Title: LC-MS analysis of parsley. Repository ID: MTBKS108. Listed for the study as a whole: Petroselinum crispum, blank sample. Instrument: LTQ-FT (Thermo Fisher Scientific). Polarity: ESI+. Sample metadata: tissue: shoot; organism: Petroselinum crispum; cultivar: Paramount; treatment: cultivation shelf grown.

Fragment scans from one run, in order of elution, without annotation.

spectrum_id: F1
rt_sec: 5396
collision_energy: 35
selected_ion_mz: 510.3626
m_z: [492.348, 493.363, 491.480, 478.134, 465.241, 480.412, 454.672, 464.408, 363.663, 479.073, 333.335, 431.374, 310.841, 286.179, 435.469, 501.295, 183.888, 282.970, 299.095, 331.356, 428.515, 284.343, 253.252, 412.461, 450.304, 453.402, 177.933, 274.321, 436.425, 340.818, 434.352, 260.976, 452.268, 268.302, 336.199, 474.950]
y: [1000, 509, 321, 238, 228, 193, 160, 158, 146, 143, 138, 120, 111, 95, 94, 85, 83, 82, 82, 82, 77, 77, 75, 74, 73, 72, 70, 70, 70, 69, 63, 61, 57, 55, 53, 52]

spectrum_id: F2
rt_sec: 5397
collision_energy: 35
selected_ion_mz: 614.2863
m_z: [595.371, 596.439, 459.107, 577.318, 567.763, 581.402, 433.414, 579.319, 484.448, 556.659, 303.232, 497.388, 568.618, 429.226, 578.481, 491.218, 278.193, 369.385, 495.980, 569.594, 425.346, 551.621, 431.282, 453.348, 513.285, 557.378, 422.349, 511.232, 570.274, 371.192, 480.503, 310.119, 320.960, 537.447, 523.567, 597.406]
y: [1000, 358, 208, 201, 177, 175, 164, 161, 156, 153, 148, 143, 139, 135, 101, 97, 89, 87, 87, 86, 84, 84, 82, 79, 78, 78, 78, 76, 76, 75, 75, 74, 73, 73, 73, 72]

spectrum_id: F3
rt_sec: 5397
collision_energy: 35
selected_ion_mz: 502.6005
m_z: [484.299, 485.400, 356.290, 331.271, 467.327, 471.760, 466.208, 443.388, 349.153, 453.134, 438.379, 428.288, 474.480, 146.955, 458.465, 389.325, 275.114, 206.205, 221.140, 494.056, 357.419, 334.162, 469.857, 456.453, 195.119, 336.272, 442.347, 448.322, 445.278, 372.157, 197.825, 459.557, 214.013, 192.151, 279.027, 310.150]
y: [1000, 925, 391, 279, 201, 175, 141, 140, 138, 133, 131, 126, 123, 121, 107, 100, 97, 94, 93, 92, 86, 83, 81, 81, 78, 77, 76, 75, 68, 65, 65, 65, 62, 60, 60, 56]

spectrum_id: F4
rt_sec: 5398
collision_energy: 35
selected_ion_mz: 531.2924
m_z: [513.371, 512.394, 514.487, 484.958, 371.403, 397.293, 473.133, 463.057, 367.040, 469.537, 351.263, 468.571, 234.275, 191.070, 269.171, 363.013, 457.414, 487.136, 291.360, 345.107, 171.170, 439.523, 495.477, 265.043, 379.439, 381.462, 229.034, 373.400, 341.115, 335.310, 480.955, 521.864, 419.692, 277.204, 471.511, 368.835]
y: [1000, 356, 158, 154, 129, 116, 111, 109, 109, 101, 99, 88, 87, 85, 79, 74, 71, 70, 69, 68, 66, 62, 61, 61, 59, 59, 55, 54, 54, 52, 50, 49, 47, 45, 45, 40]

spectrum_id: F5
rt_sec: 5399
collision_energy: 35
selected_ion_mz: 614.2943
m_z: [595.462, 596.503, 577.499, 427.198, 539.434, 578.712, 529.639, 521.673, 442.982, 568.308, 343.381, 457.875, 553.439, 569.599, 390.853, 425.341, 570.491, 441.406, 383.431, 231.235, 399.326, 588.987, 517.359, 597.660, 559.487, 415.365, 554.792, 490.290, 451.787, 522.981, 325.244, 409.452, 235.147, 360.985, 564.346, 349.245]
y: [1000, 940, 332, 196, 189, 156, 155, 154, 153, 146, 136, 125, 125, 124, 120, 116, 115, 113, 106, 105, 105, 97, 97, 95, 94, 89, 88, 83, 81, 77, 76, 75, 74, 74, 73, 72]

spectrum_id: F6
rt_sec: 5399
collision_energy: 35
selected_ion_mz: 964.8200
m_z: [947.337, 928.505, 624.418, 946.570, 681.171, 801.533, 446.281, 682.245, 633.196, 650.660, 520.481, 818.238, 851.418, 917.967, 831.401, 945.473, 618.060, 830.780, 748.377, 820.831, 634.284, 932.600, 646.586, 574.587, 524.693, 297.308, 868.705, 622.354, 548.476, 866.605, 745.252, 834.277, 784.795, 472.243, 900.709, 812.079]
y: [1000, 742, 586, 578, 554, 516, 515, 514, 510, 467, 463, 447, 427, 409, 393, 364, 339, 318, 305, 300, 294, 289, 285, 284, 263, 252, 244, 238, 230, 227, 223, 217, 216, 195, 194, 190]

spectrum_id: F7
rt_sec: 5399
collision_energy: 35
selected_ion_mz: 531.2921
m_z: [513.490, 512.730, 486.814, 395.135, 481.322, 431.279, 457.341, 482.417, 416.406, 498.892, 317.294, 442.785, 221.088, 349.162, 413.215, 473.295, 193.118, 327.291, 514.677, 446.274, 485.412, 450.272, 507.981, 235.111, 205.222, 509.922, 401.248, 502.037, 351.178, 434.377, 469.291, 331.186, 463.878, 312.297, 218.183, 373.318]
y: [1000, 443, 132, 127, 121, 118, 117, 116, 111, 110, 106, 103, 102, 101, 94, 91, 89, 89, 88, 83, 81, 80, 77, 77, 75, 75, 71, 71, 70, 69, 66, 65, 60, 60, 60, 57]

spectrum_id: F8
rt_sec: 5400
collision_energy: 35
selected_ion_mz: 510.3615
m_z: [492.415, 491.498, 479.400, 475.297, 464.346, 461.213, 493.309, 478.254, 351.803, 446.060, 330.831, 407.171, 403.361, 375.360, 406.390, 467.457, 295.316, 314.290, 353.244, 495.321, 417.687, 281.267, 328.056, 431.339, 287.205, 481.326, 380.258, 474.658, 486.369, 270.699, 447.490, 410.171, 452.415, 496.536, 192.146, 472.713]
y: [1000, 342, 289, 199, 180, 173, 152, 152, 147, 141, 129, 124, 113, 88, 83, 80, 78, 77, 72, 69, 65, 60, 58, 56, 55, 50, 47, 47, 46, 45, 45, 43, 42, 40, 40, 39]

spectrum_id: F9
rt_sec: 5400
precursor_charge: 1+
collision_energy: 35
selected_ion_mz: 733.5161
m_z: [715.417, 599.440, 687.750, 583.274, 686.910, 525.653, 325.183, 630.193, 439.379, 535.444, 455.391, 438.421, 521.092, 675.153, 581.574, 641.651, 559.320, 659.527, 697.691, 464.552, 701.710, 709.863, 466.777, 381.458, 482.343, 560.405, 315.383, 662.881, 499.417, 403.215, 481.507, 716.593, 549.653, 529.319, 303.230, 323.293]
y: [1000, 351, 240, 235, 172, 167, 167, 162, 146, 144, 110, 109, 107, 97, 97, 95, 95, 93, 86, 83, 81, 78, 78, 72, 71, 70, 68, 65, 64, 61, 60, 59, 59, 59, 59, 58]

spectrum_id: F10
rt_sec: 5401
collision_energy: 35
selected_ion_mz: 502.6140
m_z: [485.350, 484.425, 467.086, 459.956, 459.120, 331.270, 443.430, 365.261, 395.083, 417.313, 492.949, 353.164, 431.370, 335.077, 357.258, 315.071, 460.777, 197.110, 306.182, 183.024, 317.363, 334.213, 396.472, 430.734, 321.079, 223.155, 445.423, 486.322, 415.225, 351.372, 359.371, 336.189, 363.368, 299.126, 326.092, 302.010]
y: [1000, 893, 367, 272, 256, 201, 157, 130, 115, 114, 111, 109, 103, 98, 98, 97, 95, 89, 85, 83, 83, 81, 80, 76, 76, 73, 71, 70, 69, 64, 63, 60, 60, 59, 58, 58]

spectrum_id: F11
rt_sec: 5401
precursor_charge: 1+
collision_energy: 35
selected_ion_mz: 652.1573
m_z: [271.066, 519.132, 272.128, 520.169, 633.485, 565.251, 403.135, 433.007]
y: [1000, 618, 166, 151, 65, 47, 34, 31]

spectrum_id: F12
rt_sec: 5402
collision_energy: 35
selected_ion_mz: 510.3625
m_z: [492.218, 372.122, 493.062, 462.565, 240.051, 461.408, 474.438, 335.294, 331.208, 223.216, 475.085, 431.131, 417.941, 194.893, 422.409, 476.551, 321.318, 346.367, 312.141, 227.096, 501.783, 328.211, 407.694, 448.170, 247.234, 345.360, 271.227, 436.324, 468.945, 406.207, 487.522, 352.264, 282.177, 335.974, 482.469, 383.127]
y: [1000, 216, 196, 164, 141, 129, 119, 104, 103, 99, 92, 86, 71, 70, 70, 69, 68, 68, 67, 67, 66, 63, 60, 60, 60, 59, 58, 57, 55, 55, 53, 53, 53, 53, 48, 45]

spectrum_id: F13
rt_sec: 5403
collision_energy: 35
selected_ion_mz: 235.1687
m_z: [217.219, 189.120, 179.071, 175.144, 121.104, 199.097, 133.021, 207.121, 193.135, 146.959, 220.137, 150.995, 165.164, 140.993, 125.099, 119.119, 177.095, 161.206, 137.067, 123.092, 157.137, 135.035, 95.028, 80.994, 107.055, 203.033, 93.110]
y: [1000, 684, 597, 413, 298, 135, 132, 123, 121, 102, 85, 83, 76, 74, 71, 61, 60, 59, 55, 45, 44, 39, 38, 37, 35, 33, 32]

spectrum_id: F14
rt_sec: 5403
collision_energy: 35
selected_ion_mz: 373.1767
m_z: [355.297, 354.324, 326.321, 216.141, 327.239, 315.260, 259.994, 329.284, 291.305, 225.200, 337.100, 272.737, 248.913, 202.010, 259.149, 357.232, 287.743, 204.180, 183.127, 221.151, 275.272, 356.189, 173.013, 344.256, 345.335, 279.960, 267.139, 235.240, 311.337, 158.903, 295.300, 119.003, 363.746, 171.223, 167.137, 139.098]
y: [1000, 617, 349, 106, 104, 104, 102, 88, 78, 77, 73, 72, 69, 65, 63, 62, 61, 58, 57, 55, 54, 53, 52, 52, 51, 50, 49, 44, 43, 42, 41, 40, 36, 33, 32, 32]

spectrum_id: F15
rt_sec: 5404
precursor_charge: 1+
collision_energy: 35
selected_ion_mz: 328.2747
m_z: [310.214, 309.225, 250.222, 128.929, 292.241, 282.229, 213.223, 143.010, 249.146, 228.199, 214.124, 281.054, 155.120, 141.064, 269.103, 227.058, 111.075, 95.017]
y: [1000, 489, 84, 63, 61, 60, 60, 56, 54, 53, 48, 44, 42, 37, 36, 35, 34, 31]

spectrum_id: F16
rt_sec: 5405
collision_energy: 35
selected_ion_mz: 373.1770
m_z: [354.430, 355.393, 273.167, 326.151, 327.258, 280.269, 338.191, 315.286, 336.248, 277.332, 311.234, 345.129, 132.909, 202.182, 283.112, 239.112, 329.209, 309.073, 147.005, 299.205, 183.180, 289.194, 179.131, 207.102, 271.121, 236.910, 325.215, 261.287, 297.745, 300.224, 287.180, 216.222, 358.440, 173.068, 221.071, 233.104]
y: [1000, 813, 236, 233, 203, 182, 138, 131, 126, 125, 104, 89, 89, 79, 76, 76, 72, 69, 67, 65, 64, 63, 62, 60, 57, 56, 55, 53, 53, 52, 52, 48, 48, 45, 44, 42]

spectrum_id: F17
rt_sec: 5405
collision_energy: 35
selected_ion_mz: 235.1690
m_z: [217.113, 189.160, 175.135, 179.135, 121.003, 141.050, 207.161, 177.100, 137.062, 124.993, 199.139, 193.048, 133.066, 165.017, 119.063, 147.142, 150.961, 106.982, 161.076, 173.131, 220.135, 93.056]
y: [1000, 699, 359, 270, 257, 89, 88, 85, 81, 77, 73, 71, 71, 65, 63, 54, 54, 43, 37, 36, 33, 32]

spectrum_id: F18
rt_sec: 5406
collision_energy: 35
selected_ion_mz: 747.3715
m_z: [729.520, 728.583, 701.632, 507.271, 485.398, 687.375, 710.537, 460.364, 584.940, 654.296, 702.665, 533.378, 383.256, 603.236, 617.420, 481.332, 613.455, 559.563, 703.628, 372.304, 521.378, 589.167, 647.613, 398.384, 607.374, 547.367, 433.456, 583.853, 312.383, 545.206, 473.502, 561.530, 711.931, 683.335, 457.468, 651.738]
y: [1000, 992, 383, 337, 311, 279, 267, 242, 242, 237, 228, 195, 175, 169, 162, 158, 157, 151, 151, 144, 141, 140, 140, 140, 137, 124, 113, 107, 105, 103, 99, 98, 94, 92, 91, 87]

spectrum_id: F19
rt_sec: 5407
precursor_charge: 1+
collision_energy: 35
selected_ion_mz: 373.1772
m_z: [354.362, 355.244, 326.036, 273.164, 345.271, 283.195, 296.971, 331.309, 313.253, 279.274, 344.207, 357.139, 336.270, 205.126, 363.669, 327.366, 171.176, 289.122, 271.274, 337.235, 188.220, 342.131, 121.012, 330.357, 260.132, 358.348, 259.280, 216.179, 245.073, 285.344, 297.876, 281.203, 187.025, 233.130, 301.363, 268.293]
y: [1000, 812, 364, 305, 207, 194, 129, 127, 116, 113, 108, 102, 91, 90, 89, 85, 70, 61, 60, 58, 54, 47, 45, 44, 43, 42, 42, 42, 40, 39, 39, 38, 37, 37, 37, 35]

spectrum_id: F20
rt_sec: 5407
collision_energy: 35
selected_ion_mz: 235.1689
m_z: [217.122, 189.110, 175.188, 121.080, 179.132, 137.105, 133.121, 141.059, 125.104, 199.095, 119.099, 147.026, 193.054, 161.125, 177.159, 151.080, 165.072, 107.050, 135.119, 149.054, 95.054]
y: [1000, 618, 348, 260, 257, 105, 93, 74, 72, 69, 69, 66, 65, 64, 63, 63, 54, 40, 37, 35, 34]

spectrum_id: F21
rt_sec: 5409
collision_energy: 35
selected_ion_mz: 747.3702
m_z: [729.555, 507.256, 700.776, 469.335, 551.775, 728.497, 353.123, 658.774, 703.795, 415.869, 668.525, 546.903, 619.447, 647.561, 730.567, 225.167, 518.620, 646.732, 441.294, 449.253, 419.481, 681.269, 659.721, 387.164, 530.312, 519.294, 421.444, 505.275, 715.630, 575.476, 704.518, 559.517, 616.648, 417.439, 528.039, 592.522]
y: [1000, 732, 385, 347, 233, 214, 179, 175, 163, 162, 161, 157, 156, 152, 145, 144, 134, 129, 127, 125, 122, 118, 115, 115, 109, 109, 108, 108, 107, 106, 103, 99, 99, 98, 94, 94]

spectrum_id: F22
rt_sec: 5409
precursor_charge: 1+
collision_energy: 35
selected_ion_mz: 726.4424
m_z: [708.573, 707.509, 698.441, 667.268, 606.390, 666.306, 493.279, 691.620, 395.456, 307.256, 551.460, 652.380, 521.319, 673.220, 661.913, 461.052, 695.383, 441.297, 284.069, 534.604, 624.621, 681.670, 361.084, 529.592, 659.690, 505.579, 640.810, 709.508, 655.393, 545.708, 537.534, 582.667, 617.644, 564.431, 553.810, 522.497]
y: [1000, 911, 423, 371, 276, 268, 256, 256, 244, 238, 237, 233, 224, 219, 217, 210, 203, 201, 194, 184, 183, 182, 175, 164, 152, 151, 146, 143, 142, 138, 134, 132, 132, 130, 128, 124]

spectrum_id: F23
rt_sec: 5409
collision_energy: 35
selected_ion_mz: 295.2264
m_z: [277.192, 249.165, 259.253, 139.014, 181.020]
y: [1000, 95, 65, 37, 34]

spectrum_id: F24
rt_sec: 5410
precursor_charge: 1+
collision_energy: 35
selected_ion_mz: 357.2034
m_z: [257.162, 339.315, 338.304]
y: [1000, 105, 54]

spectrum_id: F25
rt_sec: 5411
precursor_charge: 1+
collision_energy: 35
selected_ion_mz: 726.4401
m_z: [708.627, 529.458, 707.635, 666.648, 665.727, 677.246, 511.623, 663.442, 681.529, 624.385, 698.349, 667.722, 473.208, 670.816, 655.586, 535.585, 559.591, 694.483, 545.655, 307.185, 543.406, 376.136, 570.458, 652.152, 613.490, 375.458, 709.604, 594.456, 542.142, 582.438, 528.376, 519.554, 581.508, 583.560, 608.017, 552.493]
y: [1000, 635, 528, 472, 465, 356, 316, 219, 216, 208, 207, 196, 178, 173, 170, 161, 158, 136, 135, 124, 122, 116, 115, 112, 111, 109, 106, 106, 106, 96, 93, 91, 91, 88, 84, 81]

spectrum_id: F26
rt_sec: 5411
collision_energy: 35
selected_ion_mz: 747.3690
m_z: [729.552, 584.544, 728.563, 507.167, 701.547, 703.632, 519.382, 573.731, 638.733, 635.800, 590.408, 583.039, 635.121, 567.557, 563.243, 711.295, 593.645, 599.421, 266.111, 467.421, 686.742, 668.715, 657.511, 547.763, 595.404, 642.839, 621.476, 468.321, 337.208, 658.214, 497.359, 559.536, 438.464, 445.669, 719.023, 594.534]
y: [1000, 559, 504, 384, 363, 238, 224, 210, 190, 184, 183, 176, 174, 172, 172, 163, 153, 150, 148, 140, 140, 136, 134, 134, 133, 124, 124, 123, 120, 120, 118, 117, 111, 109, 109, 104]

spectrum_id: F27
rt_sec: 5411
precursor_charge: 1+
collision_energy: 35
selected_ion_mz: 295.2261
m_z: [277.168, 249.252, 259.169, 179.111, 237.121, 231.160]
y: [1000, 81, 69, 40, 35, 34]

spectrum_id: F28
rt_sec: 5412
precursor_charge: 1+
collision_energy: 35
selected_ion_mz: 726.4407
m_z: [673.338, 529.449, 708.530, 680.545, 627.975, 681.592, 581.418, 648.277, 551.659, 582.746, 501.214, 297.074, 628.640, 536.505, 682.627, 530.248, 473.424, 594.663, 567.643, 709.440, 667.376, 440.238, 694.598, 659.243, 679.851, 553.532, 663.106, 665.424, 718.476, 283.009, 534.037, 603.681, 339.298, 634.704, 449.529, 583.369]
y: [1000, 999, 985, 687, 558, 423, 419, 407, 398, 341, 336, 323, 316, 304, 301, 287, 282, 250, 247, 245, 241, 238, 235, 233, 215, 209, 203, 195, 185, 181, 175, 175, 171, 157, 153, 153]

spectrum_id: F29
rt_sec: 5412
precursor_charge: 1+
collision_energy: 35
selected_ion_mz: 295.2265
m_z: [277.142, 249.138, 259.246, 181.109, 179.207]
y: [1000, 67, 53, 44, 36]

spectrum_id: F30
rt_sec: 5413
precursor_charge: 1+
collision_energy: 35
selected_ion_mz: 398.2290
m_z: [380.288, 379.462, 244.241, 381.286, 384.184, 280.757, 339.316, 352.732, 255.148, 147.009, 357.205, 370.210, 271.101, 299.142, 158.074, 367.441, 196.164, 160.923, 300.056, 356.241, 340.038, 266.123, 337.321, 130.065, 269.237, 132.902, 221.878, 253.975, 382.969, 202.024, 231.132, 174.973, 256.043, 259.303, 218.123, 213.159]
y: [1000, 507, 159, 143, 115, 113, 101, 93, 91, 84, 83, 80, 80, 78, 73, 71, 71, 68, 66, 66, 59, 55, 54, 54, 52, 51, 49, 48, 46, 44, 40, 38, 38, 38, 37, 37]
